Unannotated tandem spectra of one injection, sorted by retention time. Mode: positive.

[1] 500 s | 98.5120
87.0060 / 673; 88.0219 / 271; 97.0104 / 999

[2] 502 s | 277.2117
115.0046 / 89; 125.0620 / 78; 133.9729 / 64; 141.9848 / 89; 149.0268 / 89; 163.0996 / 64; 169.1612 / 107; 183.1774 / 96; 195.9682 / 89; 204.1700 / 43; 205.0025 / 57; 206.0901 / 71; 208.1196 / 78; 213.0929 / 54; 214.0697 / 107; 219.0542 / 64; 219.1121 / 143; 221.1126 / 78; 227.1306 / 121; 229.9970 / 64; 232.9925 / 86; 242.1471 / 132; 248.1350 / 78; 251.7825 / 39; 256.1476 / 96; 273.1308 / 164; 277.2143 / 999

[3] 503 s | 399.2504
84.0863 / 117; 97.0997 / 117; 116.0534 / 138; 143.0040 / 184; 144.0051 / 121; 145.1009 / 138; 157.0236 / 155; 162.0296 / 130; 169.1936 / 146; 173.0199 / 196; 227.1076 / 117; 229.0361 / 105; 233.1035 / 121; 286.2270 / 121; 329.2071 / 155; 337.2405 / 155; 356.2021 / 117; 357.1797 / 109; 366.7686 / 113; 375.1617 / 109; 375.2061 / 121; 376.2879 / 121; 376.9929 / 117; 396.8137 / 159; 397.2337 / 213; 397.2625 / 142; 397.2918 / 184; 399.2560 / 999

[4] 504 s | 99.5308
74.9397 / 140; 87.0040 / 546; 88.0042 / 140; 88.0222 / 117; 91.0295 / 182; 96.0102 / 999; 97.0306 / 219

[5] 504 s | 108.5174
87.0041 / 999; 88.0057 / 440; 95.0147 / 406; 96.0073 / 965; 98.0126 / 897; 105.0151 / 491

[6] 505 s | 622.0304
139.0370 / 39; 143.0554 / 35; 173.0692 / 34; 212.9234 / 37; 215.0956 / 36; 230.9358 / 34; 249.2001 / 33; 265.9482 / 36; 285.9819 / 33; 290.9319 / 32; 305.2451 / 55; 312.2706 / 37; 314.9452 / 34; 321.2415 / 53; 322.2417 / 50; 337.2352 / 128; 349.9542 / 44; 351.2236 / 35; 353.0595 / 41; 367.2659 / 77; 371.2121 / 50; 391.9774 / 45; 413.9770 / 44; 455.9806 / 64; 475.9978 / 36; 539.9941 / 73; 558.0189 / 60; 622.0248 / 999

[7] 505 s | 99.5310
87.0029 / 271; 88.0047 / 147; 88.0250 / 300; 91.0237 / 108; 96.0085 / 999; 97.0091 / 663

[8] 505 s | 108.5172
86.9835 / 153; 87.0035 / 999; 93.0182 / 288; 95.0104 / 495; 96.0095 / 558; 105.0141 / 585

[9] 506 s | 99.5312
85.0287 / 200; 86.9995 / 643; 88.0030 / 339; 88.0242 / 999; 96.0098 / 878; 97.0103 / 678

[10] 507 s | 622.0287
141.0562 / 42; 207.1221 / 33; 232.9216 / 59; 233.9288 / 30; 273.1050 / 33; 292.0790 / 39; 295.2315 / 34; 305.2211 / 39; 309.2361 / 64; 319.2281 / 68; 320.1931 / 41; 323.1546 / 37; 323.2588 / 42; 324.1577 / 31; 337.2365 / 186; 338.2412 / 70; 411.9837 / 36; 413.9754 / 50; 439.3477 / 44; 452.3561 / 31; 462.6624 / 33; 539.9990 / 39; 558.0212 / 68; 607.2737 / 31; 619.4315 / 159; 620.3458 / 31; 620.4542 / 44; 622.0321 / 999

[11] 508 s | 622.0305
119.8507 / 38; 125.0172 / 41; 171.0165 / 37; 184.0724 / 40; 206.9624 / 40; 243.9867 / 51; 288.9336 / 46; 291.9399 / 40; 295.2206 / 41; 305.2436 / 35; 307.2594 / 44; 321.2365 / 77; 322.2415 / 56; 323.2597 / 85; 335.2202 / 36; 337.2313 / 117; 338.2390 / 39; 355.2910 / 37; 359.2651 / 45; 367.2072 / 49; 381.0968 / 36; 393.9753 / 87; 475.9934 / 65; 558.0200 / 59; 619.3585 / 52; 619.4351 / 106; 620.4669 / 47; 622.0317 / 999

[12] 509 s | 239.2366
83.0849 / 94; 85.0994 / 90; 88.9528 / 82; 95.0858 / 172; 99.0840 / 86; 119.0174 / 113; 127.0739 / 137; 128.0028 / 125; 133.1012 / 86; 137.1268 / 117; 154.9426 / 117; 155.1047 / 105; 164.0576 / 121; 176.9564 / 109; 178.1030 / 117; 184.0259 / 125; 194.1099 / 117; 195.0331 / 94; 198.9979 / 86; 200.0015 / 74; 205.9399 / 90; 214.9940 / 70; 215.1483 / 86; 219.0531 / 105; 227.1069 / 86; 228.9325 / 105; 236.0884 / 78; 239.2391 / 999

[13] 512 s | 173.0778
93.0662 / 102; 114.0263 / 149; 120.9475 / 106; 122.9897 / 81; 126.9532 / 102; 126.9725 / 81; 132.9301 / 106; 146.9869 / 85; 149.9401 / 336; 150.0041 / 64; 150.9436 / 72; 150.9770 / 157; 167.9546 / 115; 169.9580 / 98; 173.0775 / 999

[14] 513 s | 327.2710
77.0060 / 138; 79.0001 / 39; 95.0149 / 328; 96.0081 / 50; 97.1067 / 45; 113.0227 / 89; 114.0249 / 50; 121.0297 / 37; 125.0882 / 54; 125.1364 / 54; 141.1308 / 57; 153.0931 / 50; 155.0168 / 39; 165.1730 / 48; 171.0156 / 59; 224.1021 / 68; 248.0863 / 42; 261.0562 / 42; 265.2018 / 44; 276.2019 / 45; 278.9601 / 75; 294.1218 / 39; 296.6968 / 39; 305.0524 / 37; 307.2157 / 44; 308.1962 / 62; 325.2651 / 78; 327.2718 / 999

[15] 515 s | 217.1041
94.9005 / 57; 102.0864 / 118; 121.0291 / 96; 123.0778 / 131; 133.9282 / 105; 134.9388 / 92; 145.0131 / 87; 149.0102 / 109; 151.9418 / 157; 155.0035 / 118; 157.0444 / 70; 171.9448 / 122; 173.0102 / 70; 174.9849 / 79; 183.0102 / 157; 184.1196 / 153; 192.1169 / 126; 192.9144 / 100; 192.9758 / 79; 194.9677 / 105; 195.0166 / 209; 197.2457 / 240; 199.9099 / 65; 213.1479 / 131; 215.0835 / 135; 215.1246 / 92; 217.1025 / 999

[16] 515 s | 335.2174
89.0494 / 83; 99.1108 / 87; 108.0721 / 120; 121.1290 / 80; 125.0185 / 176; 133.0879 / 117; 149.0991 / 107; 151.0602 / 97; 155.0714 / 83; 165.0510 / 519; 166.0565 / 186; 183.0634 / 77; 196.0732 / 93; 198.1231 / 80; 235.1194 / 107; 244.1617 / 93; 267.2303 / 93; 270.0870 / 83; 305.2238 / 87; 311.2576 / 80; 313.1425 / 100; 319.2206 / 83; 320.9342 / 130; 322.2675 / 90; 323.2242 / 97; 331.8693 / 80; 333.2250 / 90; 335.2188 / 999

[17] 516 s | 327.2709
77.0061 / 598; 83.0891 / 66; 95.0146 / 846; 96.9927 / 81; 109.0959 / 66; 111.0841 / 92; 114.0289 / 69; 118.0218 / 64; 119.0320 / 90; 157.1026 / 84; 167.1428 / 64; 178.0717 / 75; 189.0388 / 81; 190.1120 / 75; 192.1089 / 98; 195.0607 / 69; 217.1486 / 69; 223.1186 / 66; 227.0956 / 84; 254.9933 / 95; 276.8410 / 84; 277.0976 / 84; 307.2137 / 72; 309.2573 / 104; 310.3100 / 66; 323.2468 / 127; 325.2444 / 69; 327.2715 / 999

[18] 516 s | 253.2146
95.0842 / 120; 97.0984 / 51; 99.1152 / 116; 107.0515 / 90; 114.0189 / 150; 127.0792 / 116; 133.0668 / 77; 140.1469 / 99; 146.9598 / 69; 153.1295 / 90; 168.9573 / 107; 174.9919 / 77; 179.1751 / 73; 181.0056 / 94; 185.1061 / 90; 193.0874 / 60; 202.9598 / 86; 203.1780 / 116; 207.1334 / 116; 207.1918 / 47; 211.9865 / 146; 212.1169 / 77; 212.9997 / 56; 230.9677 / 99; 234.1089 / 60; 240.0156 / 64; 245.1076 / 86; 253.2131 / 999

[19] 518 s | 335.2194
85.1000 / 206; 125.0141 / 244; 126.0258 / 221; 149.0993 / 175; 150.9601 / 191; 151.0960 / 519; 165.0201 / 198; 165.0505 / 747; 178.0894 / 214; 183.0187 / 290; 187.9975 / 267; 191.1371 / 175; 193.0815 / 221; 194.9487 / 168; 195.0952 / 229; 203.1327 / 175; 258.1192 / 183; 261.2787 / 221; 290.3644 / 214; 292.8920 / 168; 311.1180 / 183; 311.8427 / 229; 313.0205 / 175; 321.7165 / 191; 330.2403 / 229; 333.2018 / 320; 333.3234 / 175; 335.2162 / 999

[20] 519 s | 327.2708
77.0062 / 181; 84.0867 / 47; 85.0585 / 57; 89.0601 / 45; 95.0159 / 141; 113.0265 / 79; 115.9585 / 45; 117.0349 / 54; 141.0710 / 67; 145.0696 / 54; 154.9946 / 57; 156.9968 / 54; 157.0833 / 49; 171.0137 / 52; 173.0872 / 59; 177.1261 / 55; 198.0213 / 59; 211.1709 / 50; 219.1198 / 57; 228.1338 / 80; 262.8412 / 59; 282.2739 / 57; 309.2622 / 106; 312.2296 / 49; 312.2790 / 45; 321.1222 / 54; 325.2664 / 97; 327.2702 / 999

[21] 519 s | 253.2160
77.0057 / 105; 84.0907 / 135; 95.0152 / 135; 105.0313 / 109; 123.0217 / 231; 123.1203 / 131; 152.9426 / 122; 157.0968 / 118; 158.9255 / 122; 167.1301 / 105; 169.1570 / 113; 188.1280 / 153; 201.0958 / 166; 208.8771 / 122; 210.1118 / 105; 218.9283 / 140; 219.1317 / 227; 220.1471 / 109; 221.1463 / 331; 229.0780 / 105; 230.0064 / 118; 233.1374 / 153; 235.2093 / 131; 235.9273 / 148; 236.2100 / 118; 242.1158 / 140; 245.8624 / 157; 253.2159 / 999

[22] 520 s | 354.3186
77.0059 / 83; 89.0392 / 28; 95.0166 / 53; 97.1007 / 30; 99.0553 / 30; 111.0627 / 46; 113.0271 / 29; 113.0792 / 26; 117.0732 / 48; 131.0900 / 49; 135.0818 / 60; 137.0250 / 45; 147.0825 / 50; 159.0875 / 25; 285.1570 / 24; 295.1532 / 33; 311.2743 / 27; 313.2920 / 195; 314.2844 / 34; 322.2588 / 25; 330.2492 / 28; 331.3010 / 972; 332.3056 / 279; 333.3057 / 50; 341.2235 / 28; 349.3120 / 217; 350.3056 / 26; 354.3170 / 999

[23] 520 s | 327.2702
77.0008 / 108; 82.0738 / 65; 95.0158 / 330; 95.0444 / 95; 95.0875 / 73; 114.9488 / 73; 131.0462 / 84; 143.0806 / 65; 149.0186 / 103; 160.1030 / 70; 166.9377 / 84; 171.0100 / 108; 188.0549 / 87; 192.9609 / 65; 227.0228 / 81; 244.9637 / 65; 249.2299 / 97; 269.1274 / 79; 282.9051 / 65; 284.1296 / 73; 285.2828 / 141; 286.1816 / 73; 289.2870 / 73; 292.7969 / 79; 293.9416 / 62; 325.2400 / 119; 325.2751 / 157; 327.2724 / 999

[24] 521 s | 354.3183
75.0267 / 53; 77.0064 / 43; 85.1002 / 29; 95.0172 / 106; 113.0230 / 34; 117.0730 / 116; 121.0643 / 38; 127.0963 / 39; 131.0880 / 100; 135.0783 / 25; 147.0820 / 48; 167.1866 / 27; 196.1128 / 21; 237.1449 / 27; 307.0305 / 25; 313.2881 / 147; 314.2907 / 49; 321.2426 / 67; 329.2888 / 23; 331.3014 / 759; 332.3063 / 128; 332.7399 / 24; 333.2449 / 26; 333.2991 / 35; 335.3111 / 24; 349.3131 / 102; 352.2772 / 26; 354.3171 / 999

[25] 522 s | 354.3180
75.0261 / 118; 77.0054 / 150; 93.0361 / 57; 95.0174 / 51; 97.1000 / 44; 99.0642 / 30; 103.0587 / 31; 107.0508 / 26; 111.0612 / 70; 117.0729 / 53; 118.0747 / 34; 119.0946 / 25; 131.0868 / 112; 135.0826 / 41; 145.1083 / 30; 147.0837 / 50; 163.1106 / 37; 221.1544 / 31; 295.2758 / 30; 313.2923 / 179; 331.2199 / 32; 331.3019 / 679; 332.3055 / 176; 333.2468 / 35; 333.3086 / 25; 349.3094 / 173; 350.3146 / 26; 354.3172 / 999

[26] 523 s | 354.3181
75.0249 / 28; 77.0035 / 52; 79.0258 / 25; 95.0139 / 42; 97.1086 / 21; 103.0586 / 29; 117.0728 / 57; 118.0813 / 21; 131.0889 / 81; 135.0841 / 48; 137.1320 / 19; 143.0944 / 21; 145.1054 / 30; 147.0765 / 45; 208.0797 / 18; 249.2659 / 19; 271.1877 / 21; 303.1842 / 33; 313.2969 / 83; 314.2895 / 29; 331.3004 / 653; 332.3042 / 192; 333.3107 / 28; 337.3906 / 22; 343.7076 / 23; 349.3098 / 199; 350.3172 / 40; 354.3188 / 999

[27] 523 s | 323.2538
80.0222 / 240; 83.0173 / 148; 95.0513 / 249; 127.1510 / 202; 137.0430 / 101; 139.9971 / 105; 151.0712 / 223; 171.0133 / 156; 172.9782 / 101; 187.0163 / 177; 188.1249 / 135; 196.1339 / 118; 206.0383 / 122; 215.0778 / 122; 219.1273 / 118; 221.0317 / 105; 221.1802 / 118; 223.1210 / 118; 234.1857 / 110; 235.1647 / 240; 235.2050 / 131; 262.2419 / 190; 273.1315 / 110; 298.1495 / 118; 305.2362 / 105; 307.2106 / 278; 321.2374 / 675; 323.2547 / 999

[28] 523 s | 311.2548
95.0169 / 86; 97.1009 / 52; 111.1205 / 83; 119.0847 / 131; 121.0126 / 55; 131.0880 / 79; 141.9879 / 155; 176.0846 / 124; 179.0003 / 55; 196.1217 / 110; 211.2133 / 90; 220.9057 / 86; 220.9659 / 79; 230.1833 / 69; 253.1633 / 79; 255.0594 / 59; 275.2047 / 148; 276.1930 / 93; 279.2367 / 93; 290.9779 / 76; 291.2640 / 69; 292.2292 / 65; 297.2434 / 69; 303.1972 / 214; 308.1263 / 72; 309.1370 / 117; 309.2189 / 93; 311.2505 / 999

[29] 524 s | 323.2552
80.9474 / 76; 136.0861 / 95; 137.0161 / 101; 137.0623 / 136; 151.0755 / 225; 152.0739 / 101; 175.1128 / 123; 178.1375 / 95; 183.0598 / 85; 197.1914 / 89; 217.1178 / 101; 220.1528 / 85; 235.1580 / 126; 251.2150 / 98; 258.0002 / 79; 262.2294 / 104; 264.2765 / 95; 269.1489 / 101; 281.2066 / 187; 282.1276 / 111; 284.7211 / 145; 286.1578 / 92; 302.1961 / 174; 305.2483 / 190; 307.2140 / 313; 308.2091 / 104; 321.2387 / 727; 323.2577 / 999

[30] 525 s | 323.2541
153.1266 / 123; 157.0725 / 123; 163.1072 / 106; 172.9528 / 110; 190.1303 / 123; 205.1653 / 176; 221.1532 / 180; 224.1563 / 123; 235.1659 / 198; 236.1702 / 128; 237.0827 / 123; 238.0794 / 101; 239.9840 / 141; 249.1773 / 97; 275.1297 / 106; 277.9706 / 114; 283.1464 / 97; 304.7137 / 106; 305.2747 / 119; 307.1564 / 128; 307.2094 / 255; 309.2107 / 101; 312.1010 / 123; 320.7670 / 106; 321.0511 / 123; 321.1461 / 110; 321.2403 / 431; 323.2579 / 999

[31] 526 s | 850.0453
85.1008 / 28; 164.9615 / 27; 175.1513 / 25; 181.0935 / 38; 318.9823 / 27; 351.0479 / 38; 359.2798 / 39; 359.9971 / 29; 386.7138 / 27; 427.1874 / 39; 438.3146 / 31; 472.9353 / 26; 515.9197 / 40; 523.9509 / 52; 535.9588 / 39; 537.4286 / 27; 563.9669 / 27; 661.3842 / 26; 675.9760 / 115; 693.9825 / 45; 695.9709 / 41; 807.6730 / 38; 807.9998 / 999; 809.0012 / 103; 809.9969 / 40; 827.8428 / 31; 846.4533 / 39; 850.0391 / 240

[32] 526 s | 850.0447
147.1325 / 34; 230.9260 / 50; 245.9318 / 59; 292.9966 / 35; 299.9206 / 41; 319.9321 / 46; 359.9429 / 41; 363.7175 / 43; 451.9550 / 66; 503.9524 / 34; 512.2496 / 35; 515.4318 / 50; 515.9246 / 74; 516.4127 / 45; 522.8632 / 36; 543.9493 / 71; 563.4963 / 38; 563.9696 / 68; 567.8886 / 34; 655.9738 / 83; 675.9786 / 95; 676.9817 / 39; 694.0021 / 34; 695.9788 / 40; 807.9008 / 58; 808.0029 / 999; 809.0021 / 127; 850.0507 / 413

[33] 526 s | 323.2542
137.0607 / 164; 151.0695 / 114; 151.0972 / 119; 153.0076 / 199; 154.0968 / 129; 165.0201 / 104; 166.1074 / 119; 171.0198 / 134; 178.1360 / 104; 178.9865 / 129; 179.1061 / 244; 192.0869 / 159; 210.9232 / 119; 219.0246 / 104; 234.1507 / 119; 235.1556 / 184; 249.1944 / 219; 263.1864 / 109; 267.2167 / 124; 283.1544 / 109; 299.0236 / 104; 301.2545 / 169; 301.8854 / 124; 306.2529 / 114; 307.2142 / 293; 314.9697 / 109; 321.2325 / 552; 323.2561 / 999

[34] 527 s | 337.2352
85.1003 / 128; 125.0200 / 982; 138.0627 / 133; 139.0306 / 161; 153.0531 / 166; 155.1082 / 155; 166.1120 / 128; 176.0259 / 155; 179.0734 / 144; 221.0314 / 150; 221.1501 / 172; 225.1477 / 133; 249.2244 / 139; 273.1709 / 155; 299.1598 / 172; 304.9029 / 133; 306.0912 / 183; 306.1736 / 155; 311.1839 / 178; 311.3412 / 161; 320.9643 / 144; 323.7031 / 178; 326.7894 / 233; 327.2670 / 166; 329.2011 / 155; 334.3554 / 183; 335.2268 / 322; 337.2379 / 999

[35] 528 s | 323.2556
122.0730 / 82; 137.0529 / 125; 140.0483 / 64; 149.0109 / 99; 150.1046 / 87; 165.0888 / 149; 171.0150 / 79; 179.0791 / 82; 186.0053 / 67; 191.0288 / 131; 191.1291 / 102; 192.1500 / 119; 193.1190 / 151; 193.1533 / 70; 221.1487 / 192; 240.1319 / 82; 253.2002 / 73; 262.0475 / 67; 262.1858 / 67; 264.1749 / 87; 266.9450 / 67; 283.1801 / 99; 283.2867 / 70; 300.0280 / 99; 307.2125 / 201; 316.1218 / 73; 321.2412 / 189; 323.2546 / 999

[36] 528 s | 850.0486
227.2489 / 64; 234.1483 / 49; 245.9376 / 71; 252.8987 / 43; 299.9249 / 47; 339.8771 / 53; 368.7963 / 93; 414.2838 / 46; 431.2187 / 44; 449.0112 / 59; 451.9456 / 73; 463.2361 / 49; 471.9508 / 46; 515.4252 / 74; 515.9272 / 170; 516.4257 / 80; 519.2513 / 47; 523.9528 / 80; 536.1382 / 49; 543.9599 / 74; 655.9252 / 61; 675.9792 / 108; 693.9524 / 47; 697.0332 / 44; 807.9949 / 999; 809.0068 / 335; 810.0020 / 46; 850.0435 / 437

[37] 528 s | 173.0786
126.9645 / 54; 131.9281 / 168; 139.9487 / 64; 143.0327 / 94; 151.9427 / 215; 154.9646 / 67; 155.9763 / 87; 167.9520 / 97; 173.0772 / 999

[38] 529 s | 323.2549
93.0678 / 104; 133.0636 / 152; 137.0564 / 213; 139.1191 / 104; 140.0045 / 165; 143.0274 / 130; 155.0625 / 113; 171.0099 / 195; 174.9803 / 135; 182.0983 / 122; 192.1511 / 104; 207.1617 / 104; 208.1362 / 126; 223.1234 / 152; 234.1895 / 117; 239.1085 / 122; 249.1763 / 139; 278.2132 / 113; 283.2191 / 109; 295.0737 / 122; 303.1974 / 113; 304.8223 / 109; 307.2104 / 256; 308.0175 / 117; 310.9850 / 109; 315.1366 / 209; 321.2440 / 195; 323.2524 / 999

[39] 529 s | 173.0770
84.9636 / 84; 132.0837 / 72; 132.9019 / 39; 142.9842 / 57; 143.0056 / 36; 149.0012 / 99; 149.9390 / 165; 150.0135 / 129; 151.9758 / 51; 155.9676 / 45; 158.0105 / 75; 167.9473 / 147; 168.0258 / 63; 168.8850 / 60; 169.9523 / 96; 173.0779 / 999

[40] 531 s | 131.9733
86.1008 / 652; 97.0086 / 999; 97.0674 / 174; 98.1204 / 391; 109.0294 / 767; 111.0195 / 405; 112.0209 / 507; 115.9624 / 319; 120.0257 / 811; 121.0277 / 376; 131.9763 / 652

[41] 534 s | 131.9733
74.9355 / 195; 86.0968 / 524; 97.0081 / 402; 99.0035 / 268; 106.0134 / 609; 110.9607 / 134; 112.0173 / 439; 113.9612 / 317; 116.9715 / 268; 118.0236 / 292; 120.0243 / 414; 126.9971 / 256; 131.9749 / 999

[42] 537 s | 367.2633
95.0134 / 157; 101.0584 / 133; 116.9968 / 113; 146.0123 / 121; 149.0238 / 129; 209.0410 / 145; 209.1105 / 141; 219.9912 / 109; 221.1472 / 149; 231.0863 / 169; 233.0255 / 109; 233.1743 / 197; 237.1172 / 141; 267.1240 / 169; 302.0435 / 153; 323.2432 / 129; 324.2517 / 129; 328.2935 / 133; 334.9111 / 117; 335.7713 / 129; 335.9337 / 141; 337.2884 / 129; 344.2692 / 117; 345.2829 / 121; 346.7690 / 137; 347.2784 / 141; 365.1364 / 282; 367.2604 / 999

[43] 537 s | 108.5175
86.0058 / 340; 87.0042 / 605; 87.0566 / 265; 96.0102 / 999; 97.0127 / 250; 98.0073 / 371; 105.0020 / 242; 106.0116 / 106

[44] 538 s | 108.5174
86.0062 / 433; 87.0023 / 533; 96.0085 / 999; 105.0182 / 616

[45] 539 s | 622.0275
165.0868 / 33; 175.1282 / 33; 229.9794 / 32; 242.8949 / 34; 287.9463 / 49; 290.9224 / 32; 291.9214 / 51; 303.0862 / 34; 305.2415 / 169; 306.2455 / 62; 307.2557 / 53; 315.3358 / 37; 321.2363 / 32; 323.2511 / 64; 337.2344 / 140; 350.2619 / 31; 364.4168 / 36; 393.9688 / 36; 394.9496 / 33; 398.9288 / 33; 406.9377 / 33; 413.9610 / 30; 540.0066 / 100; 549.3792 / 31; 619.3630 / 47; 619.3990 / 53; 620.4415 / 60; 622.0289 / 999

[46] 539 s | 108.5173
82.0634 / 368; 87.0053 / 999; 89.0126 / 460; 90.9040 / 276; 91.0529 / 276; 95.0121 / 907; 97.0342 / 394; 97.9475 / 184; 98.0144 / 434; 101.0654 / 368; 105.0169 / 250; 106.9959 / 447

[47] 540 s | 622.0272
113.0994 / 39; 125.0199 / 45; 150.9830 / 39; 171.0185 / 106; 291.2403 / 53; 301.1485 / 44; 305.2455 / 244; 306.2592 / 61; 321.2368 / 64; 323.2507 / 72; 324.2673 / 58; 329.9489 / 50; 333.9479 / 71; 336.7233 / 60; 337.2317 / 270; 338.2356 / 35; 339.2354 / 43; 391.9615 / 42; 393.9684 / 37; 449.2873 / 56; 457.6819 / 35; 477.9842 / 40; 540.0052 / 34; 558.0261 / 56; 619.3480 / 75; 619.4292 / 51; 620.3645 / 51; 622.0291 / 999

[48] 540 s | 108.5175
74.9347 / 101; 82.0671 / 142; 85.9616 / 175; 86.0041 / 331; 87.0042 / 999; 91.9030 / 162; 96.0097 / 270; 98.0135 / 412; 99.0626 / 88; 105.0139 / 391; 106.0160 / 310

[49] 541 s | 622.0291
111.0132 / 31; 150.0895 / 30; 155.0169 / 27; 171.0125 / 55; 240.9650 / 35; 303.9623 / 35; 305.2474 / 192; 306.2476 / 84; 307.2610 / 29; 309.9499 / 30; 311.9413 / 73; 323.2609 / 90; 334.9535 / 33; 337.2299 / 170; 339.2813 / 28; 365.1935 / 27; 400.1221 / 45; 415.9476 / 39; 441.6951 / 37; 474.0089 / 27; 477.9846 / 56; 490.1718 / 28; 497.0119 / 31; 540.0170 / 97; 541.0057 / 46; 558.0154 / 47; 619.3906 / 62; 622.0295 / 999

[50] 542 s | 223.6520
81.0645 / 105; 83.0862 / 105; 114.9533 / 109; 115.9963 / 113; 117.9760 / 76; 132.9540 / 62; 137.9971 / 91; 140.9897 / 65; 162.0038 / 94; 166.0890 / 84; 177.0294 / 65; 180.1260 / 131; 182.9812 / 116; 183.0764 / 76; 184.9498 / 73; 184.9846 / 94; 197.0046 / 91; 198.1391 / 105; 199.0660 / 73; 200.9697 / 182; 212.1426 / 102; 214.0723 / 84; 221.1502 / 999; 222.1335 / 145

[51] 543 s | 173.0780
83.0857 / 375; 130.0614 / 250; 131.9332 / 437; 131.9993 / 468; 133.9270 / 328; 135.9641 / 375; 139.9200 / 359; 143.9986 / 250; 149.9401 / 296; 150.0130 / 999; 151.9417 / 546; 161.0522 / 296; 166.9502 / 312; 167.9520 / 624

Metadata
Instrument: maXis
Study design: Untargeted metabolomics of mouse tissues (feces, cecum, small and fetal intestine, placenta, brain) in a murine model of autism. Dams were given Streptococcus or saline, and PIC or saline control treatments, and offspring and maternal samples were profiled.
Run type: blank
Title: CalTech murine model autism study
